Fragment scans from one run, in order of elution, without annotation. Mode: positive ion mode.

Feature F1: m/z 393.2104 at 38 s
393.2108|100
335.1079|1
307.1375|1
295.1191|1
177.0420|1
282.0243|1
295.9351|1
305.0885|1
200.0864|1
337.0973|1
167.0054|1
391.1918|1
149.0981|1
237.1504|1
235.0593|1
133.1047|1
277.0562|1
190.0128|1

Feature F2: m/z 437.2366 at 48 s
437.2359|100
435.2281|2
296.9723|1
248.0296|1
222.0218|1
350.0712|1
184.1102|1
420.8636|1
379.2219|1
83.0878|1
126.9616|1
394.3531|1
84.0804|1
393.9786|1
400.0042|1
216.0753|1
368.3982|1
165.0709|1

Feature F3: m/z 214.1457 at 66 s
126.0914|100
214.1463|53
84.9598|39
90.9023|23
196.1336|21
83.0840|17
203.0403|16
182.9133|14
91.0542|13
150.1219|13
207.0478|12
168.1373|9
197.1408|9
180.0261|9

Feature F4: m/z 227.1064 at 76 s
227.1067|100
207.0573|23
136.9520|14
181.9496|14
204.9678|11
161.0682|11
163.9409|10
113.9645|9
143.9604|8
159.9680|8
153.0193|8
206.0622|8
225.0579|8
100.9888|8
205.0918|8
183.9447|7
212.0766|7
149.0954|7

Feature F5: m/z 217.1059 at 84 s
217.1058|100
131.9768|15
150.9923|14
185.9371|14
190.9565|14

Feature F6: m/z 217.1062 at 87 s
217.1076|100
116.0706|15
126.0949|15
193.1544|15
87.0428|13
135.8502|12
167.0021|12
199.0315|11
166.9428|10
147.9907|9
184.9332|9
171.9850|9
131.0016|9
183.0190|8
110.0985|7
201.9924|6
124.9873|4

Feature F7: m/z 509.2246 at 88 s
509.2186|100
451.2166|32
393.2173|9
394.2225|7
463.2375|6
200.1097|5
465.3477|5
107.0746|5
454.7599|5
298.9077|5
341.1541|5
365.1389|4
246.1150|4
118.0604|4
227.2098|4
254.0600|4
474.4672|4
317.1239|4

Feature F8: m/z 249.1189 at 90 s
249.1180|100
225.0702|13
82.0652|13
203.9364|12
150.0589|11
219.9361|10
227.1020|10
198.9096|9
231.9180|9
183.9868|9
181.0432|9
239.0384|9
124.0785|8
245.0075|8
228.9098|8
163.0270|7
208.9616|6
179.1065|6

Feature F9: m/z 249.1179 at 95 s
249.1194|100
163.0259|24
226.0451|18
136.9320|16
128.0514|14
225.0608|11
193.9472|10
117.9366|9
199.8382|9
228.9242|9
203.9415|7
243.9871|5

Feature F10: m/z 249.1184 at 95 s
249.1224|100
162.0750|11
231.1408|11
184.0838|11
227.1047|11
188.9558|10
207.0535|9
189.0437|9
206.1265|8
153.0305|8
199.0099|7
86.0580|6
171.0662|3

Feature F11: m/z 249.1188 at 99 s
249.1198|100
150.1287|12
84.9599|11
186.9272|10
211.0613|9
161.0130|9
161.0835|9
188.9227|8
227.1094|8
181.0429|8
131.0475|8
209.9277|7
223.0050|7
183.0774|7
149.9843|6
155.9740|6
162.8624|6
166.9266|5

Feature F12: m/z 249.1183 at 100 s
249.1199|100
163.0298|22
122.0426|9
84.0831|8
119.0003|8
138.0660|8
181.0387|8
244.9506|8
132.9583|7
229.0520|7
242.8686|7
207.0532|7
226.9198|6
200.0737|6
124.9916|5
203.9424|5
154.9321|4

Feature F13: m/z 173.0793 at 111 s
173.0777|100
84.9611|66
145.0747|52
131.9312|51
150.0148|48
149.9446|44
150.0826|41
159.0848|35
161.0922|32
116.0008|28
147.0708|25
148.9779|24
82.0662|24
125.9575|24
151.9319|24
144.9640|23
90.9470|22
162.0101|19

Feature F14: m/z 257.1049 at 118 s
257.1050|100
249.0473|80
218.1022|72
182.0561|70
203.0831|47
161.0659|46
133.0989|43
194.9970|41
251.0388|38
223.0280|37
213.9932|35
204.0715|34
162.9112|33
125.0924|32
125.0283|30
205.0883|30
222.8952|30
196.0921|29

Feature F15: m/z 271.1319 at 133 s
271.1320|100
207.0547|20
251.0850|18
161.0639|13
183.0800|13
163.0274|11
248.1516|5
181.0356|4
225.0672|4
139.0567|3
189.0439|3
125.0249|3
138.0159|3
148.0641|3
152.0622|3
196.0907|3
147.0006|3
246.0910|3

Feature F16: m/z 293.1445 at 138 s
293.1442|100
207.0556|19
251.0787|12
163.0284|8
174.0749|7
181.0405|6
161.0663|6
233.0742|5
277.0995|5
100.9900|5
225.0640|4
89.0616|4
139.0548|3
189.0438|3
271.1312|3
183.0767|3
196.0895|3
218.1008|3

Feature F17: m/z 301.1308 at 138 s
182.0595|100
204.0761|78
249.0429|65
147.0388|61
301.1302|58
160.0461|53
205.0174|46
89.0597|45
138.0321|40
178.9964|40
293.0653|36
227.1057|33
249.1155|29
176.9837|27
222.0158|27
225.0845|25
207.0529|21
277.0763|20

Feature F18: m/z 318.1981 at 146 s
89.0596|100
133.0858|63
80.0549|21
102.0676|20
177.1105|18
124.0794|14
134.0897|14
87.0428|10
155.0979|8
107.0686|7
111.0740|5
283.1053|4
136.0477|4
283.1764|3
299.0923|3
241.1007|3
205.1013|3
266.9189|3

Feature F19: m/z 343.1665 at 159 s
343.1654|100
341.1451|15
315.1647|7
146.0943|6
137.0982|6
281.1425|5
163.0774|5
243.1236|4
194.0924|4
155.0880|4
88.0483|4
143.1158|3
235.1498|3
126.8928|3
289.0888|3
189.0816|3
192.0958|3
199.1243|3

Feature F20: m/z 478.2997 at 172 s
380.3341|100
478.2994|93
398.3459|34
381.3353|29
382.3463|13
399.3437|10
476.2647|8
177.1113|7
364.3041|7
89.0590|6
133.0828|5
185.1360|4
143.0873|4
199.1142|4
195.0806|4
299.1605|4
121.1030|4
146.0900|4

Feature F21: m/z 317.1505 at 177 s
229.1340|100
257.1301|73
317.1541|63
299.1395|60
289.1555|36
227.1216|35
199.0871|30
271.1451|26
214.1078|25
287.1385|22
213.1027|20
290.1545|18
212.1020|17
256.1190|17
228.1233|16
198.0929|16
272.1430|15
171.0895|14

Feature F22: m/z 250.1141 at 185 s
182.0494|100
250.1132|69
134.0471|26
165.0228|16
194.0460|16
140.0280|8
195.0562|7
91.0507|7
81.0717|6
167.0335|6
189.1281|5
233.1214|5
183.0432|5
223.0230|5
213.0196|4
125.0998|4
167.9152|4
199.8688|4

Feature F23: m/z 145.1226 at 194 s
121.9661|100
145.1198|4
122.0237|3

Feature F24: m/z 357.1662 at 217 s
332.1989|100
79.0564|69
314.1867|59
333.1944|36
181.1263|34
110.0661|33
355.1484|32
303.2310|30
313.1862|28
331.1926|28
87.0495|28
142.0110|26
320.2657|26
125.0997|26
295.2565|26
312.1875|26
355.2646|26
114.0574|25

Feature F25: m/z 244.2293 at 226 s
202.2182|100
244.2269|85
226.2139|13
184.2050|12
205.9409|6
112.1211|6
81.0683|5
203.2086|4
80.0575|3
131.0740|3
183.1482|3
185.2052|3
184.1700|3
98.9840|2

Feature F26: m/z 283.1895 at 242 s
283.1885|100
226.1369|13
81.0684|10
106.0705|9
109.1046|8
186.1858|8
213.2360|8
89.0605|8
123.1170|8
147.0318|8
124.9232|8
153.0718|7
133.0899|7
157.1231|7
266.2147|7
272.9300|7
177.0431|7
105.0718|6

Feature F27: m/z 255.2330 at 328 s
255.2350|100
109.0996|4
250.9589|4

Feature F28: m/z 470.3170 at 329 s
283.2642|100
284.2670|19
89.0592|12
95.0871|7
239.2441|6
133.0864|5
468.3084|5
81.0689|4
177.1154|4
97.0999|3
83.0864|3
467.3138|3
85.1010|3
166.0913|2
127.1462|2
175.0957|2
137.1322|2

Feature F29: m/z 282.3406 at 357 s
282.3397|100
83.1034|33
265.3124|24
247.2935|19
111.1406|15
184.2107|15
97.1214|14
121.1256|12
142.1543|12
81.0861|10
97.0855|9
128.1347|7
266.3180|7
135.1476|6
95.1048|6
139.1363|6
156.1713|6
115.1176|6

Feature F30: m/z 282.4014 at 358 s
95.1258|100
81.1039|85
142.1845|54
121.1568|46
100.1186|43
86.0955|42
125.1519|39
114.1401|39
135.1762|39
128.1628|37
149.1970|37
111.1315|31
93.1150|27
119.1092|25
109.1474|25
167.2190|20
280.7990|19
136.1797|18

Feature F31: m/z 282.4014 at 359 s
81.1039|100
97.1078|81
128.1636|62
135.1750|60
109.1477|59
107.1315|58
86.0939|52
111.1253|51
96.1240|46
100.1194|44
121.1554|43
142.1848|43
153.1927|43
79.0859|29
122.1604|29
154.1346|28
85.0988|26
149.1949|25

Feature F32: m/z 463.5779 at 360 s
165.1623|100
205.2108|22
149.1606|10
166.1665|8
345.4287|7
163.1835|7
203.1927|6
177.1686|6
137.1534|5
231.2381|5
289.3400|5
219.2289|5
189.1720|4
371.4525|4
191.1875|4
203.2315|4
331.4066|3
147.1441|3

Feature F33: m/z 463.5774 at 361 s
165.1628|100
149.1595|18
205.2110|16
231.2365|8
109.1500|7
175.1874|6
203.1936|6
189.1721|6
166.1669|6
345.4275|6
191.1910|5
177.1675|5
81.1033|5
175.1563|5
203.2306|5
289.3475|5
135.1395|4
121.1536|4

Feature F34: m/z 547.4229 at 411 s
171.1384|100
227.2023|89
199.1705|18
228.2045|14
172.1418|9
109.1018|3
95.0862|3
200.1742|3
544.8621|2

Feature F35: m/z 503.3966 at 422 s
227.2020|100
171.1392|91
199.1703|20
228.2043|16
172.1419|7
200.1777|4
109.1018|3
85.1032|2

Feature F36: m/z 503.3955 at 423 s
227.2022|100
171.1391|85
228.2038|13
172.1423|8
199.1700|5
109.1003|3
85.0997|2

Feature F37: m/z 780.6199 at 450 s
780.6190|100
227.2023|40
283.2642|19
171.1385|18
228.2043|8
284.2686|4
776.5198|3
255.2301|2
81.0683|1
777.5234|1
172.1429|1
117.0898|1

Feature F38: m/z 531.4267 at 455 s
227.2023|100
199.1705|92
255.2341|30
171.1389|26
228.2057|20
200.1737|14

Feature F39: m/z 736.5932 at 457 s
736.5956|100
227.2020|45
283.2648|14
171.1387|13
228.2058|8
357.2812|5
733.4882|3
121.1029|2
358.2830|2
367.3582|2
184.0698|2
311.2931|2
199.1699|2
284.2719|1
163.1537|1
81.0693|1
359.2912|1
117.0920|1

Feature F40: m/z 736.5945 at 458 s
736.5956|100
227.2020|36
228.2056|7
367.3600|5
357.2766|3
283.2599|2
563.5091|2
359.2949|2
171.1372|2
117.0906|2
255.2318|1
175.1362|1
199.1726|1
311.2909|1
172.1438|1
733.5041|1
200.1754|1
229.1991|1

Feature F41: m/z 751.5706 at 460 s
227.2015|100
228.2046|14
199.1693|14
255.2331|13
357.2786|10
359.2905|7
171.1368|5
749.5201|5
311.2935|5
143.1082|4
358.2860|3
283.2612|3
81.0694|3
367.3552|3

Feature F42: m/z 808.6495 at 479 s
808.6525|100
171.1391|66
311.2956|62
227.2016|26
255.2328|25
312.2988|12
172.1413|6
256.2339|5
228.2057|4
283.2603|2
334.1670|2

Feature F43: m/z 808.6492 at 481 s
808.6517|100
227.2009|20
255.2319|18
171.1380|12
311.2944|10
199.1700|4
256.2348|3
228.2037|2
312.2972|2
283.2628|2
352.1766|1
309.2763|1
185.1296|1
397.3096|1
117.0960|1
334.1649|1
172.1393|1
789.5999|1

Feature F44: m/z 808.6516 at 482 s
808.6505|100
255.2323|21
227.2010|20
199.1722|9
309.2800|6
228.2052|6
283.2610|4
311.2942|3
171.1377|3
806.6302|3
312.2995|2
789.6030|1
229.2059|1
310.2761|1
121.1004|1
256.2386|1
253.2180|1
804.5477|1

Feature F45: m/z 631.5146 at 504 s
255.2333|100
227.2016|96
256.2366|16
228.2051|14
199.1722|3

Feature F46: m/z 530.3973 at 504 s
430.3808|100
165.0920|53
431.3880|26
164.0849|19
205.1264|6
121.0643|5
137.0932|5
166.0969|5
122.0735|3
265.1079|3
206.1277|3
174.1056|2
136.0896|2
432.3831|2
105.0013|2
81.0733|2
135.0781|2
144.1026|2

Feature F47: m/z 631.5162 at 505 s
255.2330|100
227.2019|98
256.2366|15
228.2053|14
199.1699|4
283.2653|4

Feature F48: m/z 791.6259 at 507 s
255.2330|100
283.2645|93
227.2016|89
256.2363|17
284.2687|16
228.2050|14
311.2954|3

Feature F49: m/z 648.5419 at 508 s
255.2333|100
227.2026|94
199.1706|40
283.2646|33
171.1411|21
256.2370|16
228.2063|15
648.5446|15
311.3014|15
200.1728|8
312.2881|3
284.2723|3
359.2811|3
646.4733|2
142.0243|2
251.1557|2
396.3320|2
243.1984|2

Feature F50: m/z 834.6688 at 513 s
227.2015|100
309.2799|89
834.6692|59
310.2839|19
228.2051|13
832.7271|7
311.2922|4
283.2664|3

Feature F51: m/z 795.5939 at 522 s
795.5935|100
227.1985|4
310.2809|3
792.6512|3
309.2816|3
791.6349|2
311.2909|1
117.0901|1
793.6596|1
228.2031|1
199.1692|1
283.2643|1
513.3357|1
385.3448|1
595.3997|1
229.2153|1
323.2571|1

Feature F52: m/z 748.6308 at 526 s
748.6307|100
227.2021|54
309.2801|34
310.2827|11
746.6194|10
283.2638|10
228.2028|9
255.2309|5
311.2903|4
284.2672|3
117.0906|3
469.3175|3
115.1121|2
551.3902|2
85.1014|2
746.5184|1
199.1698|1
135.1183|1

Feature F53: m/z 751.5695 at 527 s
751.5704|100
748.6293|12
749.6327|6
227.2012|4
310.2825|2
283.2646|2
309.2808|2
228.2057|1
255.2332|1
311.2933|1
284.2657|1
469.3161|1
117.0917|1

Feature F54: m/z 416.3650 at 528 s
416.3647|100
151.0762|78
191.1065|15
150.0686|13
152.0803|10
177.0901|8
205.1246|4
123.0805|4
149.0983|3
122.0745|3
107.0489|3
135.0795|2
121.0639|2
173.0973|2
163.0776|2
159.0820|2
137.0626|2
97.1011|2

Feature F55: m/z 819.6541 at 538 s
255.2327|100
283.2640|96
227.2010|79
311.2950|79
284.2672|16
256.2357|15
312.2980|13
228.2049|10

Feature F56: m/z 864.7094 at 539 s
864.7133|100
255.2328|38
309.2789|32
311.2948|15
283.2672|10
862.6935|10
256.2368|10
227.2009|9
312.2980|3
310.2812|2
297.2773|2
861.5922|2
284.2628|2
81.0726|1
657.4203|1
257.2325|1
819.6468|1
228.1985|1

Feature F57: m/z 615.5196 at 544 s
227.2019|100
283.2654|96
255.2334|59
228.2055|21
284.2679|14
256.2374|14
199.1715|9
311.2930|9
357.2810|4
613.3420|3
285.2699|2
227.1601|2
613.5176|2
200.1834|2
257.2523|2
261.1871|2
123.1185|2

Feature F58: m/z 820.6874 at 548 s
820.6894|100
255.2341|78
309.2778|61
818.6713|42
310.2856|25
311.2949|23
256.2387|16
227.2022|13
595.4240|6
706.9380|5
283.2678|5
813.2751|4
541.3707|4
247.2380|4
228.1976|3
323.2972|3
541.3503|3
166.1277|3

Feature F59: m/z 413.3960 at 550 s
413.3965|100
411.3795|28
109.0697|24
97.0680|17
395.3849|7
98.0727|5
123.1209|5
159.1255|5
188.1563|4
105.0752|4
121.1092|4
144.0978|3
176.1580|3
95.0949|3
83.0871|3
148.1279|3
185.1395|3
201.1349|3

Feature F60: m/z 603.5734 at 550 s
98.9884|100
116.9996|17
267.1851|11
435.3934|3
603.5788|3
364.8618|2

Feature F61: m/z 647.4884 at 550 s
647.4877|100
291.1291|17
347.1888|13
147.1244|12
235.0629|12
98.9868|6
348.1916|5
148.1278|5
117.0740|5
385.2452|4
479.2835|4
100.0835|4
441.3087|3
119.0671|3
160.0607|3
189.1774|3
644.5198|3
435.3858|3

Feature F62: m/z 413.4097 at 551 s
413.4094|100
109.0732|26
97.0716|11
411.3902|6
395.3983|5
119.0947|3
123.0890|3
145.1134|3
163.1219|3
83.0955|3
98.0774|2
110.0776|2
396.3986|2
173.1460|2
123.1235|2
97.1095|2
151.1579|2
109.1115|2

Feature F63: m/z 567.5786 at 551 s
265.2720|100
267.2841|46
284.3187|37
548.5784|36
247.2583|33
283.2875|30
266.2770|29
95.0919|25
81.0760|25
109.1100|24
282.2992|17
227.2164|16
135.1301|15
565.6099|13
285.3012|13
97.1072|12
181.1693|12
197.0984|12

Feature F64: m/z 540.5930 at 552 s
522.5771|100
540.5865|52
523.5818|50
284.3248|26
256.2893|23
266.3104|23
302.3392|15
282.3020|12
254.3127|9
285.3284|8
267.3130|7
504.5623|6
303.3419|5
312.3385|5
240.2549|5
505.5650|5
300.3124|4
538.6002|4

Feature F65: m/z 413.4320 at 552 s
413.4315|100
109.0787|22
97.0779|20
123.0958|5
395.4172|3
137.1499|2
83.0592|2
145.1223|2
98.0808|2
135.1366|1
165.1891|1
83.0950|1
110.0824|1
81.0796|1
123.1304|1
255.2437|1
147.1378|1
217.1892|1

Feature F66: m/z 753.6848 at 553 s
753.6829|100
709.4686|4
711.4686|2
283.3020|1
227.2325|1
311.3372|1
255.2684|1
710.4782|1
489.2703|1
751.6560|1
257.2687|1
694.4363|1

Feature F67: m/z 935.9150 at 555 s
283.3169|100
284.3202|20
311.3517|14
255.2794|11
285.3256|3

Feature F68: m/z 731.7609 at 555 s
227.2497|100
311.3615|85
255.2869|47
283.3247|42
312.3642|17
228.2541|8
284.3269|8
256.2916|6

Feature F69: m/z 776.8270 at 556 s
776.8277|100
255.2908|23
309.3429|19
311.3633|12
227.2496|10
774.8034|8
310.3498|5
111.1149|4
256.2879|2
283.3300|2
144.1420|2
495.3773|2
771.0353|2
773.7491|2
109.0997|2
129.1165|2
310.8272|2
89.0777|2

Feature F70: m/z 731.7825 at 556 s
227.2559|100
311.3700|97
255.2945|32
283.3326|31
312.3767|18
228.2593|14
256.2983|8
284.3411|5
309.3543|3
313.3730|3
687.6264|3
123.1457|2

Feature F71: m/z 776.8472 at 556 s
776.8478|100
309.3532|29
227.2563|17
255.2942|14
311.3687|10
774.8279|9
310.3649|7
310.3367|7
256.2965|6
312.3766|6
283.3254|5
692.9100|5
421.4305|4
772.7546|4
269.2144|3
440.3066|3
624.2691|3
593.0945|3

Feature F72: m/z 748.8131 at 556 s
311.3701|100
227.2555|98
283.3325|48
748.8072|32
255.2947|21
228.2584|20
312.3722|18
284.3356|13
553.5386|6
256.2967|5
117.1183|4
664.6130|4
95.1075|4
709.5476|3
313.3788|3
663.6083|3
359.3784|3
707.3515|2

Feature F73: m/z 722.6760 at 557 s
663.6229|100
495.3904|67
439.3163|52
664.6258|40
607.5475|31
327.1630|27
496.3967|25
551.4690|23
383.2397|18
685.6151|12
665.6354|11
608.5422|10
251.1111|10
440.3190|9
328.1653|8
384.2443|7
553.4726|4
363.2679|4

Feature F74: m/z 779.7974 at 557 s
779.7971|100
776.8685|26
777.8553|14
227.2578|4
309.3643|3
283.3318|2
663.6161|2
170.1541|2
411.2460|2
750.4402|2
256.3101|2
607.5430|2
99.0694|2
311.3647|2
118.1499|2
731.7903|1
95.1123|1
175.0436|1

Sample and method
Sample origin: Homo sapiens
Mass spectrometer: maXis
Extract: 90% ethanol
Material: feces (swab extract)
Data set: AMG 500 09202016
